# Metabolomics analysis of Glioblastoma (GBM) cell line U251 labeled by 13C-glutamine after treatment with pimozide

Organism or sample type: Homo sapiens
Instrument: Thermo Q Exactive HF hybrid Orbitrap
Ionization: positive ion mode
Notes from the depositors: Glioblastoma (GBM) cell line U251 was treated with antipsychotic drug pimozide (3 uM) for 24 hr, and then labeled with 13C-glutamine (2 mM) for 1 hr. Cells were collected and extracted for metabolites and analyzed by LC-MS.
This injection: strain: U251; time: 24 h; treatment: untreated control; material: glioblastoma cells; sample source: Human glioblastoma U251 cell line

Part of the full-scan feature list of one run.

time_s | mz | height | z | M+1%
97 | 64.016 | 4.4e5 | - | -
97 | 83.060 | 4.0e5 | - | -
97 | 235.996 | 1.1e6 | - | -
97 | 606.083 | 6.0e5 | - | -
97 | 80.049 | 4.9e5 | - | -
97 | 273.090 | 3.5e5 | - | -
97 | 216.632 | 3.1e5 | - | -
97 | 257.978 | 3.0e5 | - | -
97 | 87.044 | 2.4e5 | - | -
97 | 143.081 | 2.2e5 | - | -
97 | 214.014 | 8.8e5 | - | -
97 | 299.084 | 4.8e5 | - | -
98 | 186.123 | 4.1e5 | - | -
98 | 135.003 | 6.6e5 | - | -
98 | 73.078 | 5.8e5 | - | -
98 | 260.196 | 5.0e5 | - | -
98 | 243.143 | 4.3e5 | - | -
98 | 255.059 | 4.3e5 | - | -
98 | 217.118 | 4.2e5 | - | -
98 | 211.068 | 1.1e6 | - | -
98 | 372.544 | 1.1e6 | - | -
98 | 233.077 | 8.5e5 | - | -
98 | 444.031 | 8.4e5 | - | -
98 | 250.129 | 8.0e5 | - | -
98 | 198.037 | 7.5e5 | - | -
98 | 164.037 | 7.2e5 | - | -
98 | 233.113 | 7.2e5 | - | -
98 | 231.097 | 6.0e5 | - | -
98 | 472.203 | 5.8e5 | - | -
98 | 217.129 | 3.3e5 | - | -
98 | 471.183 | 1.2e6 | - | -
98 | 744.079 | 1.2e6 | - | -
98 | 484.276 | 1.2e6 | - | -
98 | 263.087 | 9.7e5 | - | -
98 | 178.053 | 9.4e5 | - | -
98 | 134.044 | 7.6e5 | - | -
98 | 139.050 | 4.2e5 | - | -
98 | 556.190 | 8.7e5 | - | -
98 | 542.068 | 4.3e5 | - | -
98 | 213.069 | 4.2e5 | - | -
98 | 61.011 | 4.3e5 | - | -
98 | 77.644 | 3.9e5 | - | -
98 | 300.119 | 3.5e5 | - | -
98 | 162.022 | 8.4e5 | - | -
98 | 288.203 | 7.9e5 | - | -
98 | 299.171 | 7.9e5 | - | -
98 | 163.042 | 4.6e5 | - | -
98 | 85.010 | 3.2e5 | - | -
99 | 166.053 | 3.3e5 | - | -
99 | 77.646 | 6.7e5 | - | -
99 | 102.037 | 6.6e5 | - | -
99 | 247.140 | 1.0e6 | - | -
99 | 76.405 | 7.1e5 | - | -
99 | 131.016 | 6.6e5 | - | -
99 | 333.081 | 6.4e5 | - | -
99 | 334.085 | 6.3e5 | - | -
99 | 619.182 | 6.3e5 | - | -
99 | 290.080 | 5.9e5 | - | -
99 | 291.063 | 5.5e5 | - | -
99 | 238.075 | 3.1e5 | - | -
99 | 659.136 | 1.1e6 | - | -
99 | 77.142 | 1.1e6 | - | -
99 | 233.102 | 7.1e5 | - | -
99 | 74.477 | 2.4e5 | - | -
99 | 88.058 | 7.3e5 | - | -
99 | 243.143 | 5.6e5 | - | -
99 | 84.044 | 4.4e5 | - | -
99 | 306.092 | 9.4e5 | - | -
99 | 193.143 | 7.2e5 | - | -
99 | 255.083 | 3.2e5 | - | -
99 | 147.076 | 3.1e5 | - | -
99 | 523.997 | 9.6e5 | - | -
99 | 368.027 | 7.8e5 | - | -
99 | 156.076 | 7.8e5 | - | -
99 | 123.080 | 7.3e5 | - | -
99 | 203.223 | 7.1e5 | - | -
99 | 60.081 | 6.7e5 | - | -
99 | 224.114 | 6.5e5 | - | -
99 | 175.119 | 6.5e5 | - | -
99 | 114.066 | 5.3e5 | - | -
99 | 151.096 | 4.3e5 | - | -
99 | 117.074 | 3.8e5 | - | -
99 | 328.074 | 3.5e5 | - | -
99 | 122.071 | 3.3e5 | - | -
99 | 373.045 | 3.3e5 | - | -
99 | 681.115 | 2.5e5 | - | -
100 | 246.096 | 8.5e5 | - | -
100 | 173.078 | 7.2e5 | - | -
100 | 74.060 | 6.1e5 | - | -
100 | 90.055 | 5.4e5 | - | -
100 | 428.036 | 4.8e5 | - | -
100 | 266.115 | 4.4e5 | - | -
100 | 174.075 | 4.4e5 | - | -
100 | 529.984 | 4.3e5 | - | -
100 | 113.963 | 4.3e5 | - | -
100 | 391.283 | 4.3e5 | - | -
100 | 126.066 | 4.0e5 | - | -
100 | 135.101 | 4.0e5 | - | -
100 | 64.016 | 3.8e5 | - | -
100 | 379.053 | 3.5e5 | - | -
100 | 126.022 | 3.2e5 | - | -
100 | 172.133 | 3.1e5 | - | -
100 | 280.091 | 2.3e5 | - | -
100 | 99.055 | 2.2e5 | - | -
100 | 147.113 | 2.2e5 | - | -
100 | 262.070 | 1.8e5 | - | -
100 | 86.060 | 3.9e5 | - | -
100 | 158.154 | 3.1e5 | - | -
100 | 431.993 | 2.2e5 | - | -
100 | 210.169 | 1.9e5 | - | -
100 | 101.059 | 1.6e5 | - | -
100 | 212.043 | 7.4e5 | - | -
100 | 94.065 | 3.6e5 | - | -
100 | 82.537 | 3.1e5 | - | -
100 | 213.146 | 2.7e5 | - | -
100 | 88.075 | 2.5e5 | - | -
100 | 76.039 | 2.3e5 | - | -
100 | 98.984 | 1.7e5 | - | -
100 | 83.060 | 1.5e5 | - | -
100 | 259.112 | 1.8e5 | - | -
100 | 162.076 | 1.6e5 | - | -
100 | 151.090 | 1.6e5 | - | -
100 | 89.071 | 1.5e5 | - | -
100 | 96.055 | 1.5e5 | - | -
100 | 109.101 | 1.5e5 | - | -
100 | 290.009 | 7.0e5 | 1 | 5
100 | 193.008 | 3.0e5 | - | -
100 | 137.071 | 1.8e5 | - | -
100 | 508.002 | 9.7e5 | - | -
100 | 311.991 | 3.1e5 | - | -
100 | 185.164 | 2.9e5 | - | -
100 | 157.084 | 1.7e5 | - | -
100 | 196.057 | 1.7e5 | - | -
101 | 226.951 | 1.7e5 | - | -
101 | 90.976 | 1.2e6 | - | -
101 | 142.948 | 7.1e5 | - | -
101 | 545.979 | 4.5e5 | - | -
101 | 164.930 | 3.9e5 | - | -
101 | 111.117 | 3.7e5 | - | -
101 | 172.956 | 1.7e5 | - | -
101 | 551.967 | 1.6e5 | - | -
101 | 138.906 | 1.6e5 | - | -
102 | 82.945 | 6.6e5 | - | -
102 | 216.922 | 2.1e5 | - | -
102 | 183.101 | 2.0e5 | - | -
102 | 96.921 | 2.8e5 | - | -
102 | 158.964 | 1.9e5 | - | -
102 | 421.258 | 1.7e5 | - | -
103 | 118.065 | 2.9e5 | - | -
103 | 399.245 | 2.0e5 | - | -
103 | 96.080 | 1.2e6 | - | -
103 | 69.045 | 4.6e5 | - | -
103 | 114.437 | 3.2e5 | - | -
103 | 113.746 | 2.7e5 | - | -
104 | 115.088 | 1.2e6 | - | -
104 | 316.938 | 2.0e5 | - | -
104 | 218.026 | 1.8e5 | - | -
104 | 241.011 | 9.2e5 | 1 | 23
104 | 74.096 | 3.7e5 | - | -
104 | 219.029 | 6.1e5 | - | -
104 | 97.065 | 5.4e5 | - | -
104 | 258.979 | 4.5e5 | - | -
104 | 79.054 | 2.8e5 | - | -
104 | 252.971 | 2.3e5 | - | -
104 | 189.087 | 2.2e5 | - | -
104 | 229.118 | 1.9e5 | - | -
104 | 96.044 | 1.6e5 | - | -
104 | 262.993 | 2.7e5 | - | -
104 | 450.017 | 1.7e5 | - | -
105 | 240.008 | 1.8e5 | - | -
105 | 200.049 | 2.2e5 | - | -
105 | 239.004 | 1.9e5 | - | -
105 | 256.154 | 1.8e5 | - | -
105 | 441.296 | 1.7e5 | - | -
105 | 194.103 | 2.0e5 | - | -
105 | 90.976 | 1.0e6 | - | -
105 | 106.050 | 2.0e5 | - | -
107 | 144.048 | 2.6e5 | - | -
107 | 476.306 | 1.7e5 | - | -
109 | 84.081 | 5.1e5 | - | -
109 | 135.003 | 3.5e5 | - | -
109 | 432.237 | 2.2e5 | - | -
110 | 432.278 | 2.3e5 | - | -
110 | 114.066 | 3.8e5 | - | -
111 | 84.081 | 5.0e5 | - | -
111 | 74.060 | 4.3e5 | - | -
111 | 388.253 | 3.0e5 | 1 | 16
111 | 131.118 | 2.7e5 | 1 | 8
113 | 157.083 | 4.3e5 | - | -
114 | 344.227 | 2.9e5 | 1 | 18
114 | 88.039 | 1.7e5 | - | -
115 | 282.119 | 9.7e5 | - | -
115 | 61.040 | 1.8e5 | - | -
115 | 84.044 | 2.8e5 | - | -
117 | 300.201 | 3.2e5 | 1 | 18
117 | 134.044 | 1.8e5 | - | -
117 | 82.945 | 3.2e5 | - | -
117 | 291.082 | 2.6e5 | - | -
117 | 214.253 | 1.8e5 | - | -
118 | 129.052 | 9.6e5 | - | -
120 | 325.248 | 9.9e5 | 1 | 20
120 | 347.229 | 4.0e5 | 1 | 22
120 | 313.248 | 1.7e5 | 1 | 18
120 | 239.149 | 5.1e5 | - | -
121 | 256.175 | 2.6e5 | - | -
121 | 115.086 | 8.7e5 | - | -
122 | 132.065 | 1.6e5 | - | -
122 | 188.074 | 1.7e5 | - | -
122 | 74.060 | 4.0e5 | - | -
122 | 84.081 | 4.0e5 | - | -
123 | 69.045 | 4.3e5 | - | -
123 | 311.232 | 1.8e5 | 1 | 21
123 | 310.140 | 1.6e5 | - | -
124 | 141.066 | 2.6e5 | - | -
124 | 217.104 | 3.6e5 | - | -
125 | 212.149 | 1.7e5 | - | -
126 | 74.060 | 3.8e5 | - | -
127 | 209.115 | 1.6e5 | - | -
128 | 160.133 | 3.0e5 | - | -
128 | 272.185 | 2.7e5 | 1 | 13
128 | 255.159 | 2.4e5 | - | -
128 | 377.183 | 1.8e5 | 1 | 27
128 | 361.209 | 1.1e6 | 1 | 21
128 | 79.021 | 7.0e5 | - | -
128 | 84.081 | 3.6e5 | - | -
129 | 167.092 | 4.4e5 | - | -
129 | 144.065 | 2.2e5 | - | -
129 | 69.045 | 4.1e5 | - | -
129 | 146.092 | 1.1e6 | - | -
129 | 229.143 | 2.0e5 | - | -
130 | 109.101 | 4.9e5 | 1 | 10
130 | 195.099 | 8.5e5 | 1 | 9
130 | 155.106 | 2.9e5 | - | -
130 | 173.117 | 2.4e5 | 1 | 12
130 | 428.373 | 1.8e5 | 1 | 25
131 | 402.357 | 4.6e5 | 1 | 26
131 | 210.089 | 1.7e5 | - | -
131 | 277.140 | 1.6e5 | - | -
131 | 325.212 | 6.0e5 | 1 | 18
131 | 90.976 | 4.5e5 | - | -
131 | 251.125 | 4.4e5 | 1 | 12
131 | 215.128 | 3.5e5 | - | -
131 | 347.193 | 3.5e5 | 1 | 23
131 | 211.133 | 2.6e5 | 1 | 13
131 | 246.169 | 1.8e5 | - | -
131 | 181.083 | 3.5e5 | - | -
131 | 235.094 | 3.1e5 | 1 | 13
131 | 197.117 | 2.9e5 | 1 | 12
131 | 107.049 | 2.9e5 | - | -
132 | 511.224 | 4.2e5 | 1 | 31
132 | 241.068 | 2.9e5 | - | -
132 | 528.251 | 1.8e5 | 1 | 38
132 | 237.109 | 6.0e5 | 1 | 12
132 | 137.096 | 1.8e5 | - | -
132 | 253.083 | 1.6e5 | - | -
132 | 201.112 | 4.1e5 | 1 | 9
132 | 218.138 | 3.5e5 | - | -
132 | 239.068 | 2.8e5 | - | -
132 | 232.154 | 1.8e5 | - | -
132 | 189.052 | 1.8e5 | - | -
132 | 179.106 | 1.5e5 | - | -
132 | 168.123 | 8.3e5 | 1 | 6
132 | 183.101 | 5.5e5 | 1 | 11
132 | 245.078 | 4.3e5 | 1 | 13
132 | 142.122 | 2.9e5 | - | -
132 | 239.089 | 2.2e5 | - | -
132 | 279.120 | 2.2e5 | - | -
132 | 274.164 | 2.0e5 | - | -
132 | 95.085 | 2.7e5 | - | -
132 | 165.091 | 2.3e5 | - | -
132 | 311.197 | 1.9e5 | 1 | 27
132 | 187.096 | 3.5e5 | - | -
133 | 169.086 | 9.3e5 | 1 | 10
133 | 225.052 | 3.7e5 | 1 | 11
133 | 203.008 | 2.6e5 | - | -
133 | 276.144 | 2.0e5 | - | -
133 | 359.167 | 1.8e5 | - | -
133 | 260.149 | 1.7e5 | - | -
133 | 272.222 | 1.2e6 | 1 | 17
133 | 198.052 | 6.3e5 | - | -
133 | 294.204 | 4.9e5 | 1 | 17
133 | 254.211 | 4.5e5 | 1 | 20
133 | 141.091 | 2.9e5 | - | -
133 | 74.096 | 2.7e5 | - | -
133 | 403.194 | 2.4e5 | 1 | 22
133 | 91.054 | 1.6e5 | - | -
133 | 190.107 | 2.2e5 | - | -
133 | 74.096 | 2.8e5 | - | -
133 | 195.063 | 2.3e5 | - | -
133 | 240.195 | 1.9e5 | - | -
133 | 280.188 | 1.6e5 | - | -
134 | 258.206 | 3.5e5 | 1 | 14
134 | 128.107 | 1.6e5 | - | -
134 | 104.053 | 3.6e5 | - | -
134 | 345.151 | 3.2e5 | - | -
134 | 361.125 | 2.2e5 | - | -
134 | 340.196 | 1.5e5 | 1 | 18
135 | 158.117 | 1.8e5 | - | -
135 | 124.087 | 1.8e5 | - | -
136 | 393.241 | 7.5e5 | 1 | 24
136 | 275.232 | 7.4e5 | 1 | 16
136 | 302.243 | 2.6e5 | - | -
136 | 163.148 | 2.2e5 | 1 | 11
136 | 181.159 | 1.7e5 | - | -
136 | 359.253 | 2.8e5 | - | -
136 | 509.355 | 9.7e5 | 1 | 29
136 | 198.185 | 8.1e5 | - | -
136 | 155.974 | 6.2e5 | - | -
136 | 180.174 | 5.7e5 | 1 | 14
136 | 208.169 | 2.8e5 | 1 | 11
136 | 245.175 | 1.8e5 | - | -
136 | 186.034 | 1.7e5 | - | -
136 | 487.373 | 1.6e5 | 1 | 22
136 | 379.245 | 1.9e5 | 1 | 15
137 | 187.144 | 2.1e5 | - | -
137 | 74.096 | 2.9e5 | - | -
137 | 195.062 | 2.0e5 | - | -
137 | 69.045 | 4.2e5 | - | -
138 | 125.071 | 3.5e5 | - | -
139 | 243.087 | 2.8e5 | - | -
139 | 244.092 | 7.5e5 | - | -
139 | 112.050 | 7.3e5 | - | -
139 | 88.058 | 2.9e5 | - | -
140 | 147.030 | 1.8e5 | - | -
140 | 266.074 | 1.6e5 | - | -
140 | 160.075 | 2.6e5 | - | -
140 | 173.985 | 2.0e5 | - | -
141 | 100.021 | 1.8e5 | - | -
141 | 69.045 | 4.3e5 | - | -
142 | 197.000 | 2.7e5 | - | -
144 | 124.097 | 3.8e5 | - | -
144 | 107.070 | 2.9e5 | - | -
144 | 184.169 | 1.8e5 | - | -
144 | 268.130 | 6.1e5 | 1 | 21
144 | 84.044 | 2.7e5 | - | -
145 | 166.159 | 1.5e5 | - | -
145 | 261.217 | 1.8e5 | - | -
145 | 184.206 | 3.2e5 | 1 | 9
146 | 84.081 | 4.5e5 | 1 | 6
146 | 152.143 | 2.9e5 | 1 | 7
146 | 254.115 | 7.7e5 | 1 | 18
146 | 170.153 | 3.5e5 | 1 | 11
146 | 247.201 | 1.6e5 | - | -
146 | 102.128 | 7.4e5 | - | -
146 | 357.070 | 2.2e5 | - | -
147 | 244.154 | 1.8e5 | - | -
147 | 69.045 | 4.3e5 | - | -
148 | 352.054 | 8.0e5 | - | -
148 | 331.075 | 6.7e5 | - | -
148 | 192.159 | 4.4e5 | - | -
148 | 158.154 | 3.8e5 | - | -
148 | 615.172 | 2.6e5 | - | -
148 | 179.048 | 2.0e5 | - | -
148 | 637.155 | 1.9e5 | - | -
148 | 273.074 | 1.7e5 | - | -
148 | 257.099 | 1.2e6 | - | -
148 | 311.102 | 3.9e5 | - | -
148 | 217.107 | 3.0e5 | - | -
148 | 235.117 | 1.7e5 | - | -
148 | 123.099 | 1.5e5 | - | -
148 | 61.028 | 4.1e5 | - | -
149 | 332.067 | 2.5e5 | - | -
149 | 90.976 | 3.0e5 | - | -
149 | 152.070 | 7.3e5 | - | -
149 | 138.066 | 3.2e5 | - | -
149 | 374.036 | 2.8e5 | - | -
149 | 351.062 | 1.8e5 | - | -
149 | 346.046 | 6.8e5 | - | -
149 | 258.278 | 2.0e5 | - | -
150 | 315.102 | 3.9e5 | - | -
150 | 74.060 | 4.2e5 | - | -
150 | 312.104 | 3.2e5 | - | -
151 | 157.079 | 2.6e5 | - | -
152 | 69.045 | 4.3e5 | - | -
152 | 184.133 | 3.9e5 | - | -
153 | 202.143 | 2.6e5 | 1 | 7
153 | 224.127 | 4.8e5 | - | -
154 | 182.985 | 2.7e5 | - | -
154 | 84.081 | 4.0e5 | - | -
154 | 108.081 | 2.3e5 | - | -
155 | 84.081 | 3.5e5 | - | -
155 | 141.958 | 3.2e5 | - | -
156 | 139.050 | 2.3e5 | - | -
156 | 258.169 | 1.9e5 | - | -
156 | 280.151 | 1.5e5 | - | -
157 | 168.065 | 6.7e5 | - | -
159 | 60.081 | 2.1e5 | - | -
159 | 74.096 | 2.9e5 | - | -
160 | 230.247 | 1.8e5 | - | -
160 | 345.093 | 1.7e5 | - | -
161 | 344.090 | 1.0e6 | - | -
161 | 60.081 | 2.1e5 | - | -
161 | 98.512 | 2.3e5 | - | -
161 | 69.045 | 4.4e5 | - | -
162 | 241.079 | 4.1e5 | - | -
162 | 219.097 | 3.4e5 | 1 | 10
163 | 84.081 | 3.3e5 | 1 | 4
168 | 90.976 | 2.2e5 | - | -
169 | 462.234 | 4.7e5 | - | -
169 | 130.050 | 4.5e5 | 1 | 7
